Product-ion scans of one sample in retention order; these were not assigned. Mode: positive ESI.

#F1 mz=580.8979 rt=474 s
87.050 : 34
99.083 : 42
117.058 : 44
117.095 : 100
131.075 : 48
175.136 : 66
233.178 : 73
331.175 : 39
371.242 : 44
389.221 : 79
447.283 : 42
505.325 : 38
545.365 : 35
554.370 : 84
554.880 : 96
563.345 : 33
577.380 : 42
579.375 : 35

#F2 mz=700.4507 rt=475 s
81.036 : 1
99.085 : 1
103.044 : 3
115.079 : 2
117.095 : 5
157.107 : 1
175.135 : 3
186.127 : 1
233.179 : 1
313.198 : 2
331.210 : 1
333.153 : 2
389.251 : 2
391.193 : 1
447.294 : 1
449.241 : 1
507.273 : 1
565.320 : 1
623.360 : 2
671.948 : 1
681.406 : 2
700.450 : 100

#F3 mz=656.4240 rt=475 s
103.045 : 3
115.078 : 1
117.095 : 8
131.074 : 2
157.109 : 1
175.137 : 3
186.128 : 1
233.177 : 2
313.202 : 1
361.180 : 2
419.222 : 2
447.300 : 2
477.271 : 1
535.305 : 1
596.398 : 2
620.411 : 2
620.916 : 2
627.426 : 2
627.918 : 1
628.421 : 1
651.393 : 2
656.424 : 100

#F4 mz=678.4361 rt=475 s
87.050 : 1
99.084 : 1
103.043 : 1
117.096 : 6
118.098 : 1
131.074 : 1
157.112 : 2
175.136 : 2
186.128 : 2
233.179 : 2
313.200 : 2
331.210 : 1
347.170 : 1
371.246 : 1
389.254 : 2
405.214 : 2
463.249 : 2
521.292 : 1
579.333 : 2
637.372 : 1
649.433 : 2
678.436 : 100

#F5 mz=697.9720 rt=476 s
103.045 : 32
115.077 : 16
117.095 : 87
157.106 : 26
157.128 : 18
175.137 : 61
233.176 : 44
313.199 : 23
389.254 : 15
449.235 : 19
505.338 : 15
507.280 : 19
565.319 : 16
623.361 : 28
671.458 : 37
671.947 : 17
672.448 : 16
681.408 : 38
693.964 : 16
694.464 : 100
694.964 : 47
695.458 : 19

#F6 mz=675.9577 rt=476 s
87.050 : 22
99.087 : 21
103.044 : 50
115.081 : 30
117.095 : 100
131.073 : 37
157.104 : 26
163.100 : 23
175.136 : 88
186.126 : 22
233.180 : 43
347.166 : 23
389.250 : 21
405.212 : 24
447.295 : 27
463.254 : 23
505.330 : 27
521.297 : 24
637.383 : 23
649.437 : 30
649.934 : 22
672.446 : 42

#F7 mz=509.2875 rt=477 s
373.210 : 2
509.288 : 100

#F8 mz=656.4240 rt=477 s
103.043 : 2
108.091 : 1
115.079 : 1
117.095 : 5
157.106 : 2
172.095 : 1
175.137 : 3
233.177 : 2
331.213 : 1
361.184 : 2
371.244 : 1
389.249 : 1
419.227 : 2
477.269 : 2
535.312 : 2
593.348 : 2
627.424 : 2
627.920 : 2
628.425 : 1
651.389 : 2
652.396 : 1
656.423 : 100

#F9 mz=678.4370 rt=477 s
87.049 : 2
99.085 : 1
103.044 : 2
115.079 : 1
117.096 : 6
157.107 : 1
157.125 : 1
175.138 : 3
186.129 : 3
233.176 : 2
313.200 : 1
347.171 : 1
389.254 : 2
405.211 : 2
447.298 : 1
463.252 : 1
521.299 : 2
579.333 : 1
637.377 : 2
649.433 : 1
649.939 : 2
678.436 : 100

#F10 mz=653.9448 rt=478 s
87.049 : 24
103.044 : 39
115.079 : 24
117.096 : 92
157.110 : 21
175.136 : 100
186.126 : 25
205.110 : 25
233.177 : 29
313.201 : 29
331.210 : 26
361.185 : 43
389.256 : 29
419.229 : 43
477.267 : 34
505.339 : 21
535.307 : 32
593.348 : 42
627.421 : 43
627.922 : 21
650.435 : 28
651.393 : 43

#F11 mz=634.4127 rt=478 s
87.050 : 1
99.086 : 2
103.044 : 2
115.080 : 1
117.096 : 4
157.126 : 1
161.086 : 1
175.139 : 2
233.178 : 2
313.201 : 1
317.157 : 1
331.208 : 1
375.202 : 2
433.244 : 1
447.293 : 1
491.282 : 3
549.326 : 2
605.409 : 2
605.914 : 1
607.363 : 2
608.373 : 1
634.411 : 100

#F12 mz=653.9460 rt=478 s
99.086 : 31
103.043 : 32
115.079 : 31
117.095 : 100
147.069 : 21
157.127 : 20
175.137 : 93
186.126 : 41
205.110 : 23
233.179 : 61
361.186 : 58
389.247 : 21
419.227 : 32
447.297 : 24
477.267 : 42
535.311 : 37
593.354 : 42
627.413 : 37
627.920 : 24
650.446 : 46
651.395 : 47
652.401 : 26

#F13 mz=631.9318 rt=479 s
87.048 : 21
99.085 : 26
103.043 : 39
115.078 : 23
117.095 : 100
133.087 : 19
157.107 : 50
161.084 : 20
175.136 : 80
186.128 : 27
233.177 : 39
313.196 : 25
375.201 : 40
389.250 : 50
433.245 : 36
447.287 : 32
491.279 : 38
549.329 : 54
598.399 : 19
605.408 : 27
607.368 : 43
628.427 : 28

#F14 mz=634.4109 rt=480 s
87.049 : 1
103.041 : 2
117.095 : 3
157.107 : 1
157.126 : 1
175.137 : 3
186.129 : 1
233.180 : 1
313.196 : 1
317.159 : 2
375.199 : 2
389.255 : 1
433.236 : 3
447.294 : 1
491.282 : 2
549.322 : 2
576.710 : 1
605.344 : 1
605.414 : 2
605.918 : 3
607.369 : 2
634.410 : 100

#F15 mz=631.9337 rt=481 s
99.086 : 29
103.044 : 70
108.090 : 61
117.095 : 100
157.126 : 27
161.087 : 25
175.137 : 84
179.102 : 25
233.177 : 39
331.215 : 26
357.202 : 26
375.201 : 57
376.201 : 23
433.238 : 40
491.286 : 38
545.378 : 24
577.048 : 55
577.382 : 28
605.410 : 53
605.907 : 48
607.366 : 29
628.429 : 58

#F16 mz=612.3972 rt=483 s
99.088 : 3
115.079 : 1
117.059 : 1
117.095 : 3
157.104 : 1
175.134 : 2
184.077 : 1
186.130 : 1
233.176 : 1
313.200 : 2
314.203 : 1
371.238 : 1
389.215 : 2
389.253 : 1
429.279 : 1
447.263 : 3
505.304 : 3
563.341 : 3
583.399 : 4
583.900 : 3
584.393 : 1
612.397 : 100

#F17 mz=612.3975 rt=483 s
81.039 : 1
87.050 : 1
99.086 : 1
115.079 : 1
117.059 : 2
117.095 : 3
175.136 : 3
233.177 : 2
313.202 : 2
331.179 : 1
389.215 : 3
389.242 : 2
390.215 : 1
429.278 : 1
447.263 : 3
505.300 : 3
563.340 : 3
564.352 : 1
583.395 : 5
583.898 : 2
584.400 : 1
612.396 : 100

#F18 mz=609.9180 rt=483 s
117.060 : 41
117.096 : 100
131.073 : 33
157.107 : 22
175.100 : 34
175.136 : 74
233.176 : 22
313.170 : 19
331.179 : 26
331.216 : 23
389.214 : 48
389.255 : 25
447.256 : 43
447.296 : 19
505.304 : 50
506.298 : 29
563.335 : 34
583.397 : 65
583.902 : 50
584.403 : 39
606.409 : 30
608.366 : 18

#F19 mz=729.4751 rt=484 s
87.049 : 2
99.084 : 2
108.092 : 2
115.079 : 4
117.096 : 7
131.073 : 3
133.090 : 2
157.108 : 2
157.127 : 2
175.136 : 6
186.126 : 4
187.103 : 2
233.180 : 2
291.216 : 2
333.154 : 3
389.251 : 4
507.282 : 3
565.316 : 2
623.356 : 2
681.396 : 2
726.515 : 3
729.470 : 100

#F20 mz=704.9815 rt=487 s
99.085 : 24
103.044 : 20
117.095 : 89
157.127 : 50
175.136 : 100
186.127 : 29
191.096 : 26
233.179 : 23
313.201 : 18
347.169 : 24
389.254 : 16
405.212 : 24
447.294 : 19
463.252 : 29
505.328 : 16
521.292 : 26
579.339 : 28
637.374 : 23
678.460 : 33
695.420 : 43
701.476 : 39
701.971 : 16

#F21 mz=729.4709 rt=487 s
87.050 : 2
103.042 : 2
108.090 : 2
115.079 : 2
117.095 : 7
131.075 : 2
133.088 : 2
157.106 : 2
157.126 : 2
175.136 : 6
186.128 : 2
233.176 : 3
291.216 : 2
333.154 : 2
371.247 : 2
389.252 : 2
391.197 : 2
565.320 : 2
623.358 : 2
681.404 : 2
700.469 : 2
729.472 : 100

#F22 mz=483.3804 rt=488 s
190.092 : 3
192.113 : 2
321.278 : 3
399.326 : 5
453.367 : 3
454.369 : 2
463.352 : 2
480.312 : 2
481.257 : 24
481.364 : 42
483.381 : 100

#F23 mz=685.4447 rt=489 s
99.084 : 2
103.043 : 2
117.096 : 5
157.106 : 1
175.136 : 3
186.129 : 2
205.109 : 1
233.176 : 2
313.201 : 2
331.212 : 3
361.182 : 2
371.243 : 1
389.244 : 1
419.224 : 2
447.294 : 2
477.270 : 2
478.267 : 1
535.311 : 2
593.349 : 3
651.390 : 2
656.442 : 1
685.444 : 100

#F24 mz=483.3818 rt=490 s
187.042 : 3
453.371 : 5
481.211 : 2
481.258 : 15
481.365 : 46
483.381 : 100

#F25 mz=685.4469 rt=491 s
103.044 : 2
115.081 : 2
117.096 : 5
131.076 : 2
157.107 : 3
175.137 : 5
186.128 : 1
205.109 : 2
233.177 : 2
313.201 : 2
331.208 : 2
361.183 : 3
389.251 : 2
419.224 : 2
447.292 : 2
477.270 : 2
505.336 : 2
535.311 : 2
593.350 : 3
651.390 : 3
656.442 : 1
685.445 : 100

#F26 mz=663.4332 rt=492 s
99.083 : 1
108.091 : 1
115.079 : 1
117.096 : 4
157.107 : 1
175.137 : 3
186.127 : 3
313.208 : 2
331.213 : 2
371.247 : 1
375.203 : 2
389.252 : 2
433.239 : 3
447.297 : 2
491.288 : 1
505.337 : 1
549.323 : 2
607.364 : 3
634.435 : 2
634.932 : 2
661.458 : 3
663.433 : 100

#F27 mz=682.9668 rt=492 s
87.050 : 27
99.088 : 18
103.044 : 44
115.080 : 24
117.095 : 100
133.089 : 24
157.125 : 30
175.136 : 58
186.128 : 18
331.214 : 24
419.227 : 31
447.291 : 26
477.282 : 21
535.308 : 24
651.398 : 35
652.410 : 18
678.950 : 22
679.453 : 99
679.962 : 63
680.457 : 44
680.963 : 20
681.421 : 21

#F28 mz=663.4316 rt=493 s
103.043 : 3
115.079 : 2
117.094 : 7
157.127 : 2
175.136 : 6
233.177 : 3
313.205 : 3
375.203 : 3
389.252 : 2
433.238 : 2
447.294 : 2
491.281 : 3
505.327 : 2
549.321 : 3
601.400 : 1
607.368 : 2
634.424 : 2
634.927 : 1
660.437 : 2
660.466 : 2
661.468 : 3
663.431 : 100

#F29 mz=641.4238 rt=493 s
99.084 : 2
108.094 : 2
117.058 : 3
117.095 : 7
133.090 : 1
175.135 : 5
177.147 : 1
233.179 : 2
313.202 : 2
331.170 : 1
389.219 : 2
389.247 : 2
448.269 : 2
505.300 : 3
563.345 : 2
581.384 : 2
582.053 : 3
612.421 : 2
612.920 : 4
621.393 : 2
639.410 : 2
641.417 : 100

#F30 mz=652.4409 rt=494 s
99.086 : 9
103.043 : 9
117.096 : 18
131.074 : 7
157.127 : 12
175.137 : 9
219.127 : 6
291.214 : 6
313.202 : 6
337.200 : 6
337.273 : 100
338.280 : 23
339.277 : 6
375.196 : 5
549.333 : 8
596.381 : 6
596.737 : 7
649.419 : 15
649.913 : 7
650.081 : 11
650.404 : 10
650.741 : 9

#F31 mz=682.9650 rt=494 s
103.045 : 15
115.081 : 20
117.096 : 43
131.075 : 18
157.127 : 30
175.134 : 25
186.119 : 14
263.160 : 15
419.226 : 24
477.272 : 14
593.362 : 17
651.395 : 27
656.447 : 17
679.457 : 100
679.959 : 49
680.465 : 34

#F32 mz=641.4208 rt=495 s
99.084 : 3
115.078 : 3
117.059 : 3
117.093 : 5
157.108 : 3
175.136 : 4
186.131 : 4
233.180 : 2
279.170 : 2
313.198 : 2
331.210 : 2
389.215 : 3
389.252 : 4
390.222 : 2
447.249 : 2
505.296 : 2
563.336 : 3
581.392 : 2
612.417 : 7
612.927 : 3
622.389 : 2
641.419 : 100

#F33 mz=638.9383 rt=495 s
87.047 : 20
99.085 : 23
117.059 : 35
117.096 : 100
157.107 : 18
157.125 : 18
175.136 : 47
186.113 : 32
233.179 : 37
371.240 : 20
389.217 : 45
389.256 : 38
447.262 : 34
505.313 : 43
563.339 : 55
581.389 : 22
581.723 : 21
612.414 : 64
612.921 : 52
621.398 : 23
635.408 : 30
635.738 : 37

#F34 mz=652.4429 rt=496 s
103.042 : 9
108.090 : 10
117.096 : 29
133.088 : 10
144.082 : 10
175.137 : 16
177.117 : 10
313.206 : 10
337.273 : 100
338.276 : 27
591.066 : 11
591.383 : 20
596.052 : 11
612.899 : 11
648.917 : 19
649.403 : 41
649.894 : 12
650.080 : 22
650.411 : 27

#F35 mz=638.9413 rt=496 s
89.064 : 29
115.080 : 30
117.061 : 44
117.096 : 100
175.099 : 29
175.135 : 76
177.116 : 26
233.177 : 41
331.211 : 33
371.247 : 29
389.212 : 68
389.251 : 32
447.255 : 82
505.299 : 61
506.309 : 27
563.337 : 32
581.246 : 62
612.420 : 84
612.919 : 69
621.383 : 37
635.421 : 44
635.943 : 27

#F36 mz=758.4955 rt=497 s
87.050 : 2
99.085 : 3
103.045 : 3
115.081 : 2
117.094 : 7
157.108 : 3
175.136 : 6
186.127 : 4
233.179 : 3
313.203 : 2
333.156 : 2
389.255 : 3
391.196 : 2
447.295 : 3
449.246 : 2
507.283 : 2
563.382 : 1
565.326 : 3
623.366 : 2
681.395 : 2
739.450 : 3
758.493 : 100

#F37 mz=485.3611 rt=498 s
483.380 : 16
485.363 : 100

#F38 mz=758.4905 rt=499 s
99.086 : 2
103.044 : 3
115.078 : 2
117.095 : 7
157.106 : 3
157.127 : 3
158.081 : 2
175.137 : 6
186.128 : 3
233.176 : 3
313.198 : 2
371.244 : 2
389.252 : 3
391.193 : 4
447.291 : 2
449.234 : 2
505.333 : 2
507.273 : 2
623.359 : 3
681.409 : 3
739.443 : 3
758.493 : 100

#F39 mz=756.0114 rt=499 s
99.085 : 23
103.044 : 26
115.080 : 27
117.096 : 90
133.091 : 24
157.123 : 27
175.136 : 100
186.129 : 40
233.176 : 35
371.245 : 25
389.252 : 42
447.295 : 23
505.340 : 24
507.278 : 33
565.323 : 26
623.356 : 30
681.405 : 36
752.007 : 24
752.505 : 69
753.007 : 35
753.148 : 30
753.501 : 34

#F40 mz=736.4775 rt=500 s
99.085 : 3
115.078 : 2
117.095 : 6
157.108 : 3
157.126 : 3
175.136 : 8
186.127 : 4
215.148 : 2
233.179 : 3
255.157 : 2
313.198 : 3
347.167 : 2
389.250 : 3
447.297 : 4
463.250 : 3
505.334 : 2
521.295 : 3
563.383 : 2
579.337 : 3
637.375 : 3
695.417 : 6
736.479 : 100

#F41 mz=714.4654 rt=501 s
81.036 : 1
87.050 : 1
103.043 : 3
117.095 : 5
157.108 : 3
157.128 : 2
172.094 : 2
175.136 : 4
186.127 : 4
233.176 : 2
313.203 : 3
361.185 : 2
389.251 : 3
419.226 : 2
447.296 : 2
477.265 : 2
505.327 : 2
535.306 : 2
593.348 : 3
651.395 : 2
709.434 : 4
714.465 : 100

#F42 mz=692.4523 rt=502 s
87.049 : 2
99.085 : 2
103.044 : 2
108.091 : 1
117.096 : 4
157.109 : 2
175.137 : 4
313.199 : 2
331.213 : 1
371.236 : 2
389.253 : 3
433.241 : 2
447.289 : 1
491.285 : 3
505.338 : 1
549.325 : 2
607.364 : 2
663.453 : 2
663.947 : 1
665.402 : 3
689.449 : 1
692.451 : 100

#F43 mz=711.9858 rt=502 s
99.086 : 29
103.042 : 35
108.091 : 30
115.080 : 38
117.094 : 100
147.070 : 32
175.136 : 76
233.179 : 40
234.180 : 28
361.183 : 49
389.254 : 44
419.226 : 48
447.292 : 41
535.307 : 34
593.352 : 36
594.358 : 28
651.386 : 43
708.477 : 52
708.791 : 28
709.130 : 40
709.457 : 98
710.432 : 42

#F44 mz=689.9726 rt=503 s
99.086 : 19
103.043 : 32
108.090 : 19
115.080 : 27
117.095 : 100
157.126 : 19
161.084 : 19
175.137 : 84
186.128 : 26
233.178 : 29
331.210 : 26
371.239 : 27
375.199 : 19
389.250 : 47
433.247 : 38
447.293 : 21
491.286 : 36
505.335 : 23
549.321 : 19
607.368 : 44
630.085 : 27
665.410 : 33

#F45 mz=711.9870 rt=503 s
103.043 : 42
115.081 : 28
117.095 : 100
157.108 : 28
157.125 : 33
175.136 : 67
186.126 : 39
205.113 : 26
233.178 : 32
331.216 : 27
419.226 : 42
447.297 : 33
477.271 : 37
535.311 : 27
593.351 : 31
651.396 : 32
708.474 : 92
708.797 : 69
708.982 : 26
709.119 : 72
709.445 : 53
710.439 : 28

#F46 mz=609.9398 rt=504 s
59.057 : 26
87.049 : 27
117.094 : 100
133.090 : 24
157.108 : 29
157.129 : 32
175.137 : 71
233.177 : 82
313.202 : 38
331.209 : 44
369.350 : 38
371.242 : 23
389.253 : 70
447.295 : 82
461.273 : 21
505.337 : 71
525.290 : 24
563.383 : 35
606.382 : 31
606.710 : 30
607.045 : 35
607.434 : 26

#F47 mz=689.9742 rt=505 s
103.043 : 38
115.080 : 44
117.095 : 100
133.089 : 33
157.126 : 23
175.136 : 76
215.166 : 21
233.179 : 49
291.215 : 25
331.209 : 23
375.202 : 20
389.253 : 36
433.244 : 35
447.292 : 34
491.285 : 29
549.322 : 34
607.368 : 27
663.960 : 22
665.406 : 33
686.468 : 73
686.976 : 21
687.450 : 25

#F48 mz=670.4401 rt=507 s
99.084 : 2
115.079 : 1
117.095 : 9
157.123 : 2
175.107 : 2
175.137 : 5
186.126 : 3
197.121 : 2
233.180 : 2
255.156 : 2
313.200 : 2
389.217 : 4
389.253 : 2
447.261 : 3
447.297 : 3
505.294 : 3
505.339 : 2
563.344 : 2
621.383 : 3
622.382 : 2
641.432 : 4
670.439 : 100

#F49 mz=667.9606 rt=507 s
99.085 : 22
108.091 : 28
117.095 : 85
157.126 : 34
175.137 : 77
186.127 : 22
233.178 : 27
371.243 : 22
389.223 : 40
389.256 : 45
447.254 : 37
447.296 : 40
505.298 : 49
505.338 : 36
563.346 : 46
610.408 : 22
641.437 : 30
641.936 : 28
664.764 : 81
665.099 : 100
665.435 : 89
665.766 : 39

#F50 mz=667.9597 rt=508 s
108.090 : 19
117.058 : 14
117.095 : 69
157.122 : 18
175.135 : 41
186.128 : 15
291.219 : 15
313.203 : 19
389.250 : 21
447.254 : 29
505.307 : 19
563.334 : 26
610.417 : 18
621.381 : 15
641.435 : 26
641.938 : 24
664.447 : 16
664.763 : 74
664.953 : 14
665.099 : 100
665.437 : 42
665.770 : 26

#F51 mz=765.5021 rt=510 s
99.085 : 2
103.043 : 3
115.079 : 2
117.096 : 8
157.108 : 3
157.127 : 4
175.138 : 7
186.128 : 5
233.179 : 4
313.200 : 2
331.213 : 2
389.253 : 4
405.214 : 2
447.294 : 4
463.251 : 3
505.336 : 2
521.298 : 3
579.345 : 2
637.379 : 2
695.414 : 3
753.465 : 4
765.501 : 100

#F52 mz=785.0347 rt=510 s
99.084 : 26
103.043 : 24
117.095 : 100
137.111 : 14
157.110 : 18
157.127 : 28
158.080 : 16
175.137 : 78
186.126 : 28
233.176 : 39
235.120 : 14
389.251 : 29
447.290 : 20
449.236 : 16
505.325 : 15
507.276 : 20
623.355 : 18
681.401 : 30
739.436 : 23
781.029 : 34
781.529 : 57
782.033 : 25

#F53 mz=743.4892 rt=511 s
81.037 : 2
99.085 : 3
103.043 : 3
108.091 : 2
115.080 : 3
117.095 : 11
157.106 : 2
157.126 : 2
175.136 : 7
186.128 : 3
233.176 : 4
361.188 : 3
389.257 : 5
419.227 : 3
447.297 : 3
477.268 : 3
505.342 : 3
535.313 : 3
593.350 : 3
651.394 : 3
709.435 : 3
743.488 : 100

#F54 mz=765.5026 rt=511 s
99.086 : 3
103.044 : 4
117.096 : 9
157.109 : 4
157.127 : 3
163.101 : 2
175.137 : 6
186.128 : 5
233.179 : 3
291.219 : 2
313.204 : 2
389.252 : 4
405.214 : 3
447.296 : 3
463.253 : 2
505.334 : 3
521.296 : 2
579.337 : 2
637.376 : 5
695.424 : 4
753.474 : 4
765.501 : 100

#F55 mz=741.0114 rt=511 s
99.086 : 33
115.079 : 27
117.096 : 100
157.107 : 22
157.126 : 36
175.135 : 71
186.130 : 32
205.111 : 21
233.177 : 39
291.218 : 23
361.183 : 20
389.253 : 43
438.297 : 20
447.293 : 41
467.314 : 21
477.266 : 28
505.332 : 24
535.308 : 31
593.351 : 26
651.391 : 32
709.440 : 24
737.499 : 28

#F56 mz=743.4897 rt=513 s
99.085 : 3
103.043 : 3
115.079 : 3
117.096 : 9
157.107 : 3
157.126 : 4
175.136 : 7
186.127 : 5
233.178 : 3
313.202 : 3
361.184 : 2
389.255 : 5
419.224 : 2
447.297 : 5
477.270 : 3
505.335 : 4
535.312 : 2
563.376 : 2
593.357 : 3
651.394 : 3
709.439 : 4
743.487 : 100

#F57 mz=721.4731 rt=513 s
87.050 : 2
103.043 : 2
115.080 : 2
117.095 : 6
133.090 : 2
157.107 : 3
157.125 : 3
175.136 : 4
186.127 : 4
233.179 : 2
313.202 : 2
331.218 : 2
375.200 : 3
389.258 : 4
433.242 : 4
447.292 : 5
491.284 : 3
549.334 : 3
607.365 : 3
665.413 : 3
692.477 : 2
721.473 : 100

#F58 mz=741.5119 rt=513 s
87.050 : 24
99.084 : 24
103.043 : 39
115.079 : 41
117.095 : 100
157.110 : 40
175.137 : 80
186.128 : 30
205.108 : 35
233.179 : 35
371.242 : 29
389.254 : 37
419.229 : 24
447.294 : 48
467.314 : 30
505.335 : 30
535.313 : 31
563.381 : 23
651.390 : 27
679.460 : 43
709.438 : 35
738.002 : 28

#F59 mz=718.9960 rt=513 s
87.049 : 24
99.086 : 28
103.043 : 35
108.090 : 19
117.095 : 100
137.111 : 18
157.125 : 35
175.137 : 78
186.125 : 19
233.180 : 32
313.201 : 22
375.199 : 33
389.254 : 33
433.242 : 28
491.286 : 24
505.340 : 18
549.325 : 35
550.331 : 20
607.369 : 24
621.412 : 16
665.412 : 31
715.480 : 17

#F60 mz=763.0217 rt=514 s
99.085 : 13
103.043 : 16
115.082 : 14
117.095 : 42
157.125 : 20
175.138 : 26
186.130 : 7
233.179 : 13
389.251 : 11
447.286 : 11
505.340 : 8
521.296 : 9
695.415 : 8
753.476 : 10
759.013 : 26
759.514 : 100
759.860 : 9
760.012 : 36
760.204 : 9
760.518 : 11
761.023 : 7
761.463 : 9

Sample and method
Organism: Mus musculus
Instrument: impact
Sample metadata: material: feces; health: Chagas disease (infected); infection phase: post; extract: 50% methanol; method: LC-MS C18 positive ESI, maXis Impact; time: day 35 post-infection; latitude and longitude as deposited: 32.84 N, 117.26 W; treatment: Trypanosoma cruzi infection (CL+Luc)
